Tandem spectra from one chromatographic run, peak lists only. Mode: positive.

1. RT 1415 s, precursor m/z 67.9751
#Product m/z,RelativeIntensity
58.970,999
59.155,27
67.975,813

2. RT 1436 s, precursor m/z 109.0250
#Product m/z,RelativeIntensity
79.012,134
80.994,66
84.960,70
88.951,45
90.904,143
90.979,183
91.028,6
99.999,57
107.007,34
109.025,999

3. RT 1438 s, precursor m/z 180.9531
#Product m/z,RelativeIntensity
84.960,999
102.997,25
104.947,49
116.932,210
116.977,34
134.942,265
144.907,33
144.926,22
150.964,75
162.937,52

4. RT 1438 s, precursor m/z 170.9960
#Product m/z,RelativeIntensity
53.938,51
84.957,97
99.012,87
104.957,75
110.972,89
120.950,59
121.003,41
122.953,128
122.969,879
134.940,81
138.964,350
140.969,123
152.978,999
153.053,25
156.975,43

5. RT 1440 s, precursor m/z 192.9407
#Product m/z,RelativeIntensity
101.006,30
146.940,101
146.981,13
148.956,69
156.961,43
157.014,33
174.909,23
174.940,69
174.993,182
175.018,105
175.053,9
178.912,123
192.941,999

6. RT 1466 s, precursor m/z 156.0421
#Product m/z,RelativeIntensity
59.075,175
78.984,283
84.959,127
91.949,36
95.008,236
96.992,46
107.935,279
107.974,31
112.054,235
119.928,194
119.954,148
120.010,43
156.041,999

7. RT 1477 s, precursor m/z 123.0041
#Product m/z,RelativeIntensity
60.937,6
86.957,22
86.992,27
90.979,26
92.993,66
93.008,46
95.008,277
104.965,118
105.006,42
123.004,999

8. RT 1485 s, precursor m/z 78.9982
#Product m/z,RelativeIntensity
60.949,25
60.987,399
76.996,47
78.996,999

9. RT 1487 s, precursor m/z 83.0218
#Product m/z,RelativeIntensity
55.002,999
64.936,574
65.981,304

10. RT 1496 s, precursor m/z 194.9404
#Product m/z,RelativeIntensity
59.069,27
84.956,45
130.966,146
131.017,7
148.938,95
158.920,43
164.897,63
176.941,56
176.967,41
176.994,30
185.909,21
188.915,25
192.806,7
194.937,999

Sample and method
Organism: Mus musculus
Acquired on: 6545 Q-TOF LC/MS
Preparation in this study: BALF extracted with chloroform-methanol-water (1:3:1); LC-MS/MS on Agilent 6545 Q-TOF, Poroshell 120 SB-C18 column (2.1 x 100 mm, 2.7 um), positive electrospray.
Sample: health: ARDS (acute respiratory distress syndrome); extract: chloroform-methanol-water (1:3:1); material: bronchoalveolar lavage fluid; latitude and longitude as deposited: 40.00 N, 83.02 W; treatment: IL-10 engineered extracellular vesicles
Data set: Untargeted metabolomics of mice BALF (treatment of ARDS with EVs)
